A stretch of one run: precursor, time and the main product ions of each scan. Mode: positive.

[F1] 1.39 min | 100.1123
- 55.0575; 1000
- 83.0877; 729
- 100.1140; 706
- 53.0411; 41

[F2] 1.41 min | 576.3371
- 88.1119; 1000
- 489.2341; 815
- 88.0762; 741
- 559.4030; 498
- 105.0709; 378

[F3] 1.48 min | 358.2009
- 341.0926; 1000
- 256.9649; 414
- 228.1078; 192
- 91.0616; 46
- 196.9182; 40
- 152.0664; 35
- 265.0715; 31
- 234.9011; 29
- 229.0428; 24

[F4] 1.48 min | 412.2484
- 100.1135; 1000
- 412.2452; 514
- 83.0852; 185
- 180.1749; 109

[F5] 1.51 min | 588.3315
- 588.3329; 1000
- 489.2327; 154
- 100.1126; 108
- 105.0735; 18
- 83.0870; 16
- 249.1054; 7

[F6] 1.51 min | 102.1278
- 60.0475; 1000
- 102.1303; 798
- 60.0838; 108
- 58.0685; 77
- 74.1024; 40

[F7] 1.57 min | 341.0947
- 341.0921; 1000
- 214.9492; 202
- 280.9676; 173
- 91.0567; 131
- 194.9261; 120
- 296.9647; 118
- 236.9386; 106
- 158.9093; 87
- 280.9307; 86
- 229.0441; 78
- 296.8813; 59
- 296.9470; 59
- 220.9120; 51
- 229.0531; 26
- 196.9338; 24
- 128.9511; 20

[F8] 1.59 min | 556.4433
- 556.4477; 1000
- 371.2274; 184
- 539.4282; 119
- 133.0890; 106
- 89.0593; 31
- 371.2500; 21
- 539.4103; 17
- 177.1063; 15
- 283.1719; 12
- 89.0690; 10
- 265.1642; 6
- 59.0591; 6

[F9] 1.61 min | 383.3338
- 383.3342; 1000
- 322.9861; 476
- 130.9329; 284
- 172.9830; 244
- 323.0040; 231
- 174.9261; 137
- 262.9378; 124
- 234.9725; 117
- 218.9606; 113
- 339.0034; 80
- 100.1164; 77
- 112.9219; 73
- 180.9772; 66
- 216.9728; 64
- 211.1484; 63
- 325.2893; 59
- 158.9185; 55
- 278.9687; 55
- 278.9858; 55
- 218.9438; 48
- 59.0650; 34
- 98.9780; 33

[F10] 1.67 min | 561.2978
- 561.3000; 1000
- 59.0637; 194
- 501.0019; 125
- 501.0588; 73
- 334.9864; 34
- 318.8303; 25
- 308.9979; 24
- 455.1536; 20
- 334.9063; 17
- 438.8065; 10
- 438.8627; 10

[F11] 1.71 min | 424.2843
- 407.2548; 1000
- 155.0086; 223
- 253.2526; 78
- 325.2911; 73
- 405.9747; 57
- 81.0724; 32
- 123.1134; 31
- 155.0780; 26
- 239.1514; 24
- 243.8248; 22
- 214.9862; 21

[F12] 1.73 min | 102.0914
- 102.0930; 1000
- 60.0475; 976
- 60.0837; 142
- 58.0680; 66
- 74.0981; 48

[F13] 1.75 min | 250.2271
- 250.2252; 1000
- 208.1809; 641
- 166.1325; 255
- 100.1142; 169
- 124.0858; 113
- 125.1178; 65
- 83.0634; 35

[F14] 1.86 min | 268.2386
- 268.2374; 1000
- 167.0867; 197
- 184.1098; 138
- 126.0926; 114
- 106.9736; 105
- 98.9831; 101
- 84.0792; 47

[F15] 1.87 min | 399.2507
- 338.9683; 1000
- 399.2558; 606
- 256.9675; 505
- 199.0707; 86
- 299.1703; 35

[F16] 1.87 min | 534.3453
- 534.3420; 1000
- 475.2724; 633
- 517.2587; 497
- 119.0849; 192
- 474.2778; 75
- 105.0721; 42
- 104.1021; 42
- 517.2821; 31
- 329.2886; 25
- 133.0648; 16
- 119.0476; 15

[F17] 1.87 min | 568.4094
- 510.3567; 1000
- 184.0732; 135
- 568.4064; 110
- 492.3448; 68
- 104.1070; 21

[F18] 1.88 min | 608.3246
- 608.3234; 1000
- 548.3007; 176
- 445.1998; 109
- 492.2737; 77
- 104.1057; 39
- 162.9476; 39
- 489.2274; 34
- 433.1958; 34
- 236.9815; 27
- 104.1184; 10
- 534.2858; 9
- 496.7408; 9
- 118.9207; 9
- 222.9715; 6
- 433.1824; 6

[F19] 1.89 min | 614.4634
- 532.3369; 1000
- 614.4634; 837
- 473.2679; 349
- 451.2212; 172
- 554.3172; 148
- 100.1121; 147
- 262.0831; 35
- 104.1068; 31
- 327.2807; 29

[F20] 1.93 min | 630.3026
- 630.3073; 1000
- 527.2042; 353
- 532.3379; 265
- 473.2674; 61
- 548.3128; 59
- 262.0805; 39
- 203.0065; 25
- 473.2535; 20
- 510.3492; 19
- 570.2838; 15
- 304.0214; 15
- 514.2610; 14
- 104.1120; 9

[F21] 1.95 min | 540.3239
- 540.3239; 1000
- 262.0892; 40

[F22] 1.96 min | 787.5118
- 532.3383; 1000
- 533.3432; 591
- 473.2637; 367
- 787.5111; 224
- 474.2715; 114
- 104.1086; 49
- 624.1578; 44

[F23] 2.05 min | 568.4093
- 510.3564; 1000
- 184.0739; 200
- 568.4080; 111
- 492.3474; 71
- 104.1080; 25

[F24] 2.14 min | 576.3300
- 576.3348; 1000
- 531.2780; 658
- 119.0863; 276
- 397.2106; 214
- 263.1326; 107
- 411.1646; 57
- 456.1631; 30
- 411.1904; 29

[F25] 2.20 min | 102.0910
- 102.0941; 1000
- 60.0477; 917
- 60.0842; 149
- 58.0679; 92
- 74.0991; 48

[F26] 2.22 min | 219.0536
- 98.9775; 1000
- 159.0389; 132
- 159.0300; 95
- 159.0069; 44

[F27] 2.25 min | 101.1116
- 101.1113; 1000
- 84.0902; 391
- 56.0606; 336
- 59.0635; 217
- 55.0583; 192
- 54.0456; 27
- 60.0491; 24
- 83.0862; 20

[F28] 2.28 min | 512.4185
- 512.4186; 1000
- 327.1943; 748
- 184.0748; 402
- 133.0878; 282
- 495.3904; 230
- 89.0627; 222
- 494.3529; 167
- 327.2101; 119
- 185.0865; 102
- 185.0702; 77
- 494.3796; 42

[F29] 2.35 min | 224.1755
- 224.1779; 1000
- 138.9638; 110
- 182.1273; 101
- 164.0077; 96
- 123.0569; 83
- 77.0442; 66
- 150.0270; 46
- 141.1419; 44
- 84.0816; 17

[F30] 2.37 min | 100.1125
- 55.0576; 1000
- 100.1142; 770
- 83.0878; 735
- 53.0420; 36

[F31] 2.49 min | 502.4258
- 502.4198; 1000
- 100.1114; 355
- 442.2744; 168
- 84.0831; 44

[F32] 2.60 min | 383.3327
- 383.3291; 1000
- 322.9925; 332
- 218.9464; 231
- 325.2783; 171
- 216.9755; 104
- 341.1797; 79
- 260.9819; 76
- 172.9713; 75
- 130.9309; 65
- 130.9398; 49
- 278.9767; 47
- 263.0392; 46
- 59.0631; 44
- 174.9189; 31
- 278.9590; 24

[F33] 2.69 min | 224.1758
- 224.1767; 1000
- 93.0661; 225
- 164.1172; 214
- 182.0932; 126
- 150.0224; 123
- 165.1004; 112
- 165.0560; 103
- 122.0690; 66
- 207.1606; 58
- 107.9715; 56
- 182.1326; 54
- 77.0446; 47
- 123.0566; 44
- 150.0300; 33
- 140.0825; 32
- 85.0910; 25
- 58.0665; 20
- 141.1042; 16
- 140.1167; 16
- 130.9736; 15
- 106.0697; 14

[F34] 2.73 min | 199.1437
- 157.9763; 1000
- 98.9609; 663
- 199.1456; 589
- 158.0125; 587
- 180.9789; 441
- 98.9744; 287
- 138.9666; 199
- 116.9424; 161
- 57.9406; 151
- 116.9556; 129
- 113.9876; 127
- 98.9908; 119
- 181.0319; 107
- 157.0925; 100
- 116.9477; 86
- 85.9420; 74
- 127.9497; 45

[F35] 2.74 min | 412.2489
- 412.2493; 1000
- 100.1134; 641
- 351.9279; 141
- 274.9418; 141
- 323.9347; 68
- 289.9235; 64
- 83.0869; 60
- 308.0085; 50
- 236.9395; 44
- 88.1138; 27
- 245.9551; 15

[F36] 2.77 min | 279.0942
- 279.0963; 1000
- 158.9927; 611
- 98.9761; 571
- 201.0465; 504
- 159.0326; 433
- 219.0886; 166
- 219.1020; 166
- 219.0542; 148
- 219.0271; 130
- 149.0192; 98
- 149.0275; 81
- 219.0665; 78
- 218.8901; 31
- 174.8754; 28
- 65.0359; 25

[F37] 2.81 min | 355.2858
- 355.2892; 1000
- 234.9073; 220
- 232.9515; 219
- 193.9062; 160
- 294.9153; 148
- 190.9062; 106
- 124.0760; 96
- 267.0003; 94
- 242.1111; 89
- 127.1121; 65
- 98.0556; 57
- 338.2296; 53
- 57.0727; 43
- 152.0609; 35

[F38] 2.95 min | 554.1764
- 371.1017; 1000
- 355.0720; 718
- 554.1766; 312
- 223.0641; 285
- 281.0535; 248
- 266.9982; 220
- 207.0335; 136
- 537.1552; 94
- 297.0853; 51
- 341.0283; 32
- 519.1511; 31
- 519.1260; 26
- 265.0170; 25
- 445.1178; 22
- 73.0486; 21

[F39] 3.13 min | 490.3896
- 490.3965; 1000
- 100.1139; 662
- 83.0877; 54
- 391.2854; 49
- 473.1493; 27
- 430.2508; 22
- 55.0554; 21
- 88.1089; 20
- 149.0277; 17
- 473.3349; 16

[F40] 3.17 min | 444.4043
- 310.2159; 1000
- 100.1133; 696
- 444.4048; 693
- 309.2142; 544
- 384.2628; 139
- 83.0807; 109
- 384.2449; 96
- 55.0576; 61
- 324.2388; 59
- 324.2223; 39

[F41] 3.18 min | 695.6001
- 351.3096; 1000
- 580.5378; 439
- 695.5991; 322
- 350.3099; 48

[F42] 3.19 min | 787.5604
- 787.5613; 1000
- 443.2689; 933
- 727.5389; 350
- 309.2109; 270
- 383.2506; 137
- 653.4921; 90
- 401.2570; 88
- 635.5047; 58
- 653.5204; 43
- 727.5120; 32
- 635.4688; 27
- 695.5300; 25
- 425.2552; 20

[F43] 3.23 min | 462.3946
- 429.0806; 1000
- 100.1132; 933
- 341.0126; 831
- 445.1134; 648
- 445.1340; 602
- 313.0086; 466
- 363.2990; 335
- 462.4007; 330
- 147.0640; 160
- 209.1296; 63

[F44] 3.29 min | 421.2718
- 421.2747; 1000
- 169.0246; 804
- 257.0024; 471
- 300.9934; 298
- 198.9598; 276
- 113.0015; 259
- 338.9645; 158
- 256.9625; 153
- 358.9734; 109
- 338.2391; 105
- 214.9504; 63
- 256.9745; 46
- 57.0714; 32

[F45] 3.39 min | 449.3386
- 449.3414; 1000
- 59.0630; 289
- 300.9858; 115
- 222.9768; 44
- 333.0284; 27
- 152.9202; 9

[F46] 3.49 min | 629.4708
- 569.2414; 1000
- 59.0659; 773
- 59.0597; 258

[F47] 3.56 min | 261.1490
- 98.9753; 1000
- 99.9798; 376
- 158.9957; 267
- 159.0354; 260
- 201.0579; 175
- 140.0048; 160
- 159.9933; 119
- 160.0357; 119
- 141.0078; 119
- 220.0984; 105
- 200.0237; 83
- 202.1272; 50
- 100.1110; 47
- 71.9529; 40
- 96.9609; 35
- 201.0291; 33
- 159.9660; 30
- 140.9676; 28
- 128.9551; 27
- 139.0016; 21

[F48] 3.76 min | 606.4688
- 606.4695; 1000
- 597.9509; 121
- 173.1517; 85
- 231.2026; 71
- 59.0534; 43
- 115.1139; 31
- 269.7219; 19
- 233.1737; 18

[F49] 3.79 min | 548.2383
- 217.1257; 1000
- 548.2336; 475
- 531.2057; 407
- 291.1461; 279
- 355.0687; 202
- 175.0609; 174
- 159.0837; 121
- 191.0525; 107
- 267.0001; 95
- 365.1714; 65
- 117.0409; 61
- 381.8408; 44
- 365.9000; 36
- 233.0959; 34
- 133.0159; 33
- 175.0822; 30
- 296.9446; 26
- 487.9193; 25
- 425.9084; 23
- 409.8444; 23
- 383.8789; 22
- 207.0414; 22

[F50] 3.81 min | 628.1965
- 371.1020; 1000
- 355.0703; 978
- 628.1915; 787
- 445.1217; 294
- 281.0506; 283
- 267.0016; 280
- 223.0630; 228
- 341.0199; 171
- 429.0891; 162
- 297.0800; 87
- 207.0312; 82
- 611.1656; 68
- 593.1628; 49
- 241.0745; 47
- 593.1498; 46
- 339.0424; 35
- 73.0489; 33
- 567.9379; 29
- 250.9643; 29
- 149.0434; 29
- 415.0404; 27
- 147.0655; 22

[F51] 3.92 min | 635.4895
- 635.4911; 1000
- 626.9831; 154
- 575.2266; 106
- 173.1543; 97
- 405.3325; 50
- 626.9645; 49
- 421.2981; 46
- 117.0895; 43
- 465.3394; 43
- 231.1941; 41
- 289.2430; 25
- 269.7168; 24
- 59.0509; 23
- 356.7864; 19
- 347.2772; 18
- 115.1224; 16
- 59.0691; 15
- 101.0981; 10

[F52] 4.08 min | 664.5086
- 664.5095; 1000
- 655.9969; 105
- 173.1517; 68
- 59.0511; 41
- 175.1337; 30
- 233.1753; 24
- 231.1948; 22
- 482.3686; 21
- 117.0906; 18
- 647.4247; 12
- 115.1128; 10
- 269.7216; 8
- 233.1654; 7
- 57.0743; 5

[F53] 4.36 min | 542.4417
- 507.3380; 1000
- 542.4467; 892
- 100.1124; 360
- 225.0054; 333
- 253.0406; 97
- 525.3441; 70
- 222.9911; 69

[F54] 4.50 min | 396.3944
- 59.0632; 1000
- 396.3980; 904
- 300.9615; 68
- 379.3077; 67
- 187.9259; 54
- 154.0341; 36
- 379.2000; 33

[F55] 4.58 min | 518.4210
- 518.4169; 1000
- 100.1123; 700
- 477.1987; 107
- 83.0844; 44

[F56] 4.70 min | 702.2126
- 702.2145; 1000
- 355.0715; 605
- 371.1020; 504
- 429.0897; 414
- 445.1212; 370
- 341.0184; 279
- 281.0509; 173
- 223.0624; 129
- 266.9989; 118
- 667.1771; 116
- 297.0813; 93
- 207.0337; 49
- 519.1442; 32
- 315.0930; 25
- 415.0380; 22
- 147.0648; 19
- 685.2021; 17
- 463.1399; 16
- 221.0876; 14
- 73.0486; 12

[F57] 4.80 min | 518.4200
- 518.4203; 1000
- 100.1122; 314
- 83.0882; 33
- 88.1147; 17

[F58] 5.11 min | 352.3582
- 352.3582; 1000
- 279.0981; 161
- 84.0825; 82
- 74.0993; 44
- 100.1136; 27
- 251.1029; 21
- 59.0665; 21
- 88.1153; 19
- 291.9689; 12
- 128.9528; 8
- 74.1077; 6

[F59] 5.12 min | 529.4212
- 529.4205; 1000
- 59.0640; 247
- 100.1154; 30

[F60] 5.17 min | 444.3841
- 444.3860; 1000
- 217.9666; 83
- 100.1131; 40
- 427.3709; 37
- 427.2950; 37
- 383.9996; 28
- 384.0522; 28
- 340.0221; 27
- 299.1696; 25
- 399.2450; 22
- 399.2732; 22
- 385.3408; 21
- 340.0416; 20
- 323.9619; 20
- 175.9178; 19
- 280.0187; 18
- 199.0691; 15
- 427.4001; 15
- 175.9291; 14
- 157.9099; 14
- 315.1880; 13
- 130.9328; 8

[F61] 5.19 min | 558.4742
- 88.1135; 1000
- 475.0196; 788
- 88.0754; 698
- 498.2810; 538
- 541.4076; 374
- 459.2551; 345
- 100.1144; 322
- 444.9690; 254
- 133.0858; 185
- 432.9356; 167
- 541.4487; 94
- 179.1808; 54
- 175.1343; 53
- 167.1564; 52
- 57.0746; 30

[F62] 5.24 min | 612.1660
- 281.0513; 1000
- 355.0704; 686
- 612.1630; 619
- 297.0823; 499
- 223.0648; 245
- 595.1395; 177
- 207.0334; 140
- 299.0615; 70
- 373.0786; 52
- 266.9998; 49
- 265.0195; 34
- 371.1057; 28

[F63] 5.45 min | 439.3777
- 439.3770; 1000
- 318.9976; 136
- 258.9417; 61
- 257.0057; 61
- 214.9469; 56

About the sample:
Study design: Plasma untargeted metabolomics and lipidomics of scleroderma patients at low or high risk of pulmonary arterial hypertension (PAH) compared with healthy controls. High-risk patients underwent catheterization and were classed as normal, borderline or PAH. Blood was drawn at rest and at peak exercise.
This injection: material: lipid standards; run type: standard; method: reversed-phase LC-MS, positive mode, QTOF
Project: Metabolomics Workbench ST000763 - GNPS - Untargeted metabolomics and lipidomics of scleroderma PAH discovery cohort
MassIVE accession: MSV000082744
